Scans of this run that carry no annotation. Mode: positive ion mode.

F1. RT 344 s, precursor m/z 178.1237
peak	m/e	int
1	85.0293	126
2	88.0371	55
3	98.9649	102
4	119.0498	94
5	130.1135	106
6	132.0095	106
7	139.0363	67
8	142.0086	83
9	154.9793	90
10	159.0019	67
11	159.0221	47
12	170.9888	114
13	172.9452	87
14	178.1249	999

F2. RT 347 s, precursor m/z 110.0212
peak	m/e	int
1	77.9974	94
2	87.0055	999
3	95.0332	94
4	96.0114	114
5	98.0146	107

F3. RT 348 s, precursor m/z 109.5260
peak	m/e	int
1	77.9991	252
2	82.9969	344
3	87.0046	999
4	89.0085	243
5	95.0132	227
6	96.0106	185
7	97.0117	218
8	98.0126	277

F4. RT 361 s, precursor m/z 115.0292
peak	m/e	int
1	100.0269	794
2	113.0228	999

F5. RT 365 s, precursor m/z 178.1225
peak	m/e	int
1	91.0563	77
2	98.9804	97
3	112.9895	60
4	119.0513	227
5	128.9889	95
6	134.9559	52
7	136.0256	70
8	136.9633	85
9	140.9984	65
10	154.0643	75
11	157.0043	77
12	157.0591	87
13	159.0100	80
14	161.0203	65
15	165.0054	62
16	176.0100	90
17	178.1243	999

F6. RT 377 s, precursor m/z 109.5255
peak	m/e	int
1	77.0027	309
2	87.0054	910
3	89.0121	390
4	93.0450	130
5	95.0109	528
6	95.9941	268
7	96.0093	999
8	97.0091	284
9	98.0158	520
10	105.0147	520
11	108.0144	406

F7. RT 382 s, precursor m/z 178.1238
peak	m/e	int
1	84.9611	74
2	91.0552	90
3	119.0489	102
4	127.9532	56
5	135.0825	56
6	137.0508	34
7	139.9982	40
8	152.9700	62
9	159.0090	96
10	161.0580	71
11	164.9705	59
12	171.0149	56
13	178.1241	999

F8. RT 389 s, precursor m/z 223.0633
peak	m/e	int
1	109.9710	155
2	113.0271	90
3	116.9809	193
4	140.9978	148
5	142.0357	148
6	154.9420	168
7	156.9323	193
8	165.0087	148
9	182.9680	155
10	186.9972	219
11	198.9734	187
12	200.0364	213
13	202.0135	245
14	207.0376	548
15	208.0278	297
16	209.0129	374
17	210.0092	135
18	223.0638	999

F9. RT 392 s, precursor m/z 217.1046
peak	m/e	int
1	128.9942	118
2	149.9548	152
3	153.9361	54
4	157.0091	225
5	158.0080	108
6	160.0974	83
7	161.0143	118
8	173.1044	166
9	173.9774	88
10	174.9792	186
11	175.0183	240
12	177.0030	118
13	178.0086	103
14	192.9931	142
15	207.0818	98
16	208.9633	137
17	217.1040	999

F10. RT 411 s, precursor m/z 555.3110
peak	m/e	int
1	82.9444	65
2	130.0829	68
3	135.0042	82
4	144.1082	70
5	203.1749	85
6	217.1145	78
7	231.1785	65
8	237.0033	65
9	239.0002	68
10	248.8398	75
11	308.9901	75
12	323.0432	73
13	333.2058	99
14	411.0158	65
15	427.6645	99
16	471.2188	126
17	472.0442	65
18	473.3332	73
19	506.9236	68
20	532.0074	73
21	552.2225	162
22	555.3052	999

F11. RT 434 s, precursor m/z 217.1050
peak	m/e	int
1	91.0502	122
2	98.9744	84
3	116.9862	142
4	117.0024	107
5	130.9987	100
6	133.9247	96
7	135.9250	241
8	140.0686	77
9	149.0215	69
10	156.8940	126
11	172.1152	84
12	174.9582	103
13	176.9761	69
14	177.0199	145
15	192.9897	119
16	201.0168	130
17	207.0195	88
18	217.1056	999

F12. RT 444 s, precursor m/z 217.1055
peak	m/e	int
1	98.9751	75
2	115.9559	64
3	135.9638	67
4	145.8528	52
5	167.0238	82
6	167.9537	64
7	169.9500	90
8	170.9735	101
9	173.9814	86
10	174.9615	79
11	174.9906	116
12	175.0160	142
13	177.0218	94
14	181.9512	86
15	205.1653	52
16	205.1913	75
17	213.0950	90
18	217.1046	999

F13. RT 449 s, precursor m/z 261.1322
peak	m/e	int
1	98.9786	182
2	102.0514	108
3	158.9752	118
4	173.9527	133
5	187.0240	69
6	189.9249	84
7	195.0154	84
8	195.9662	69
9	221.0640	79
10	232.0177	118
11	257.7785	103
12	261.1306	999

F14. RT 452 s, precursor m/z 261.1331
peak	m/e	int
1	131.0008	999
2	140.0032	375
3	142.0478	599
4	154.8341	375
5	158.9870	649
6	164.9908	549
7	177.0065	275
8	179.1093	549
9	183.9939	599
10	184.9470	575
11	195.0151	525
12	195.0697	825
13	198.7648	325
14	203.0893	475
15	212.9767	649
16	226.8926	375
17	247.9710	800
18	251.0328	425

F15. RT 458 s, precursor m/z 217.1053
peak	m/e	int
1	97.9165	64
2	130.0418	90
3	133.9299	64
4	136.0262	81
5	165.0061	67
6	166.0141	61
7	171.0913	73
8	176.9265	61
9	176.9538	52
10	183.0692	49
11	192.9065	93
12	195.0229	84
13	197.0674	41
14	207.0309	67
15	207.0831	73
16	210.9691	113
17	217.1038	999

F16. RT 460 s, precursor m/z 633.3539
peak	m/e	int
1	81.0338	33
2	119.0835	31
3	120.0693	29
4	144.1069	48
5	148.0975	31
6	157.1091	33
7	216.1925	35
8	352.9272	36
9	371.1169	46
10	375.9704	35
11	420.0194	34
12	457.1627	30
13	473.9799	48
14	480.4981	37
15	518.3293	30
16	532.7642	38
17	544.9345	32
18	548.9627	31
19	564.5392	32
20	567.1346	34
21	610.0136	29
22	633.3579	999

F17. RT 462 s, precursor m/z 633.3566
peak	m/e	int
1	95.0870	86
2	109.1021	123
3	130.0537	83
4	142.9786	99
5	145.1041	118
6	184.0701	75
7	195.9314	78
8	219.1892	72
9	282.1694	86
10	289.0857	96
11	320.0867	91
12	335.0672	80
13	337.1740	78
14	367.8744	96
15	486.9407	86
16	502.5134	94
17	505.4717	75
18	539.9235	83
19	554.7971	102
20	578.4279	94
21	581.0902	96
22	633.3572	999

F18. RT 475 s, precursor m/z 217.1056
peak	m/e	int
1	118.0669	103
2	133.9751	80
3	134.9708	84
4	135.0003	96
5	135.9310	147
6	151.9781	76
7	156.8894	263
8	157.9729	84
9	159.0096	147
10	167.0954	223
11	168.9929	131
12	174.9587	103
13	174.9830	135
14	177.0158	96
15	184.0126	100
16	184.9870	155
17	192.9437	76
18	193.9872	107
19	195.2236	92
20	210.8837	111
21	212.8733	80
22	217.1055	999

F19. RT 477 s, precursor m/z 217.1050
peak	m/e	int
1	134.9963	81
2	137.8944	91
3	140.0043	94
4	151.9394	87
5	156.0147	114
6	171.0771	84
7	175.0181	74
8	182.1105	108
9	193.0230	81
10	194.9131	64
11	201.1671	91
12	209.9783	71
13	213.0022	84
14	213.9274	101
15	215.1230	54
16	215.1508	47
17	217.1047	999

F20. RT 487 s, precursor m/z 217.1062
peak	m/e	int
1	98.9783	78
2	117.0262	117
3	118.9661	78
4	133.9317	71
5	140.0005	96
6	150.0132	149
7	151.9440	252
8	174.9562	142
9	182.9050	92
10	192.0045	50
11	217.1060	999

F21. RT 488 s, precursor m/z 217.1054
peak	m/e	int
1	111.9872	62
2	119.0839	77
3	121.0593	59
4	127.0692	74
5	129.0205	50
6	135.9328	80
7	140.0026	103
8	153.9359	77
9	173.9805	59
10	174.8969	56
11	174.9420	74
12	174.9590	47
13	174.9851	88
14	175.9876	56
15	176.0220	80
16	177.0049	80
17	196.0916	100
18	217.1066	999

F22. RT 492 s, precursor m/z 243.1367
peak	m/e	int
1	109.1028	51
2	115.0758	41
3	116.9522	47
4	137.0318	51
5	138.9658	35
6	139.0252	43
7	140.0044	63
8	158.0440	55
9	162.9043	45
10	165.9682	31
11	199.0123	45
12	200.9217	51
13	200.9656	66
14	220.0079	65
15	221.8249	29
16	224.1775	39
17	226.2180	66
18	233.9020	70
19	239.0442	74
20	243.1366	999

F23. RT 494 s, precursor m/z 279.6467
peak	m/e	int
1	86.0827	238
2	104.1082	999
3	135.9256	386
4	142.0020	295
5	147.1154	318
6	156.8923	919
7	166.0624	250
8	166.9871	340
9	167.0495	363
10	174.9028	534
11	181.9869	227
12	183.1131	238
13	192.9140	443
14	199.0350	238
15	211.9248	386
16	216.9771	318
17	219.0681	284
18	233.9416	238
19	245.2356	329
20	255.9964	295
21	256.9881	329
22	268.1370	295

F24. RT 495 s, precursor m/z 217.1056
peak	m/e	int
1	92.9014	116
2	116.9858	136
3	133.9303	103
4	153.9380	277
5	158.0142	145
6	166.0808	140
7	175.9585	87
8	177.0077	132
9	194.0239	132
10	194.9798	161
11	200.1271	62
12	200.9921	83
13	201.0879	140
14	205.0222	169
15	209.0823	78
16	217.1060	999

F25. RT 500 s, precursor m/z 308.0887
peak	m/e	int
1	79.0230	500
2	86.0949	579
3	140.8959	329
4	156.8911	302
5	174.9006	618
6	176.1064	342
7	184.0737	959
8	210.9260	355
9	213.9592	315
10	215.9477	460
11	220.9086	670
12	240.1004	999
13	243.9186	421
14	246.8327	342
15	266.9334	421
16	268.3053	329
17	277.1553	683
18	278.1907	368
19	285.0589	736
20	293.7944	315
21	295.1927	526
22	302.9083	486

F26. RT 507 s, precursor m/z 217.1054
peak	m/e	int
1	98.9734	57
2	131.0073	70
3	133.9284	164
4	135.9251	87
5	141.0085	77
6	151.9519	94
7	153.9347	134
8	156.8896	154
9	157.1010	97
10	158.0158	94
11	165.0050	107
12	174.0815	70
13	174.9360	67
14	174.9643	57
15	176.9766	84
16	194.0060	137
17	194.9843	150
18	206.9561	110
19	211.0118	94
20	212.9571	63
21	213.9706	80
22	217.1056	999

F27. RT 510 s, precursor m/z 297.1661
peak	m/e	int
1	91.0566	537
2	97.1018	592
3	104.1075	999
4	118.9219	518
5	136.9315	629
6	169.0527	684
7	176.0270	555
8	184.2112	611
9	210.0461	611
10	250.8785	500
11	256.0040	851
12	256.9003	555
13	256.9510	500
14	268.1602	555
15	274.1154	684
16	276.1337	611
17	277.1162	518
18	277.1608	518
19	280.1328	574
20	285.8651	500
21	294.1459	555
22	295.1432	518

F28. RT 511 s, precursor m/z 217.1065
peak	m/e	int
1	92.9066	63
2	110.9520	86
3	123.0858	86
4	133.9329	79
5	135.9253	96
6	149.9621	92
7	151.9412	82
8	159.0093	82
9	160.0184	82
10	164.0939	86
11	174.9961	96
12	175.0965	89
13	176.0258	76
14	177.0164	175
15	182.1110	115
16	183.1177	96
17	194.0078	96
18	194.9925	69
19	200.2029	66
20	203.9881	109
21	212.9709	86
22	217.1060	999

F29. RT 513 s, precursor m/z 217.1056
peak	m/e	int
1	74.9332	68
2	98.9861	91
3	133.9288	291
4	134.9606	54
5	152.9374	65
6	167.0229	76
7	174.9782	65
8	176.0225	40
9	184.0409	62
10	192.0619	59
11	193.0403	74
12	195.1286	82
13	209.1527	45
14	210.9272	59
15	217.1047	999

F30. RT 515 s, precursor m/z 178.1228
peak	m/e	int
1	119.0499	484
2	131.0061	115
3	137.9161	62
4	143.0352	81
5	155.9368	100
6	157.0048	69
7	159.0075	84
8	159.9738	75
9	160.0784	59
10	172.9544	66
11	178.1242	999

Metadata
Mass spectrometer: maXis
Run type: pooled QC
Dataset: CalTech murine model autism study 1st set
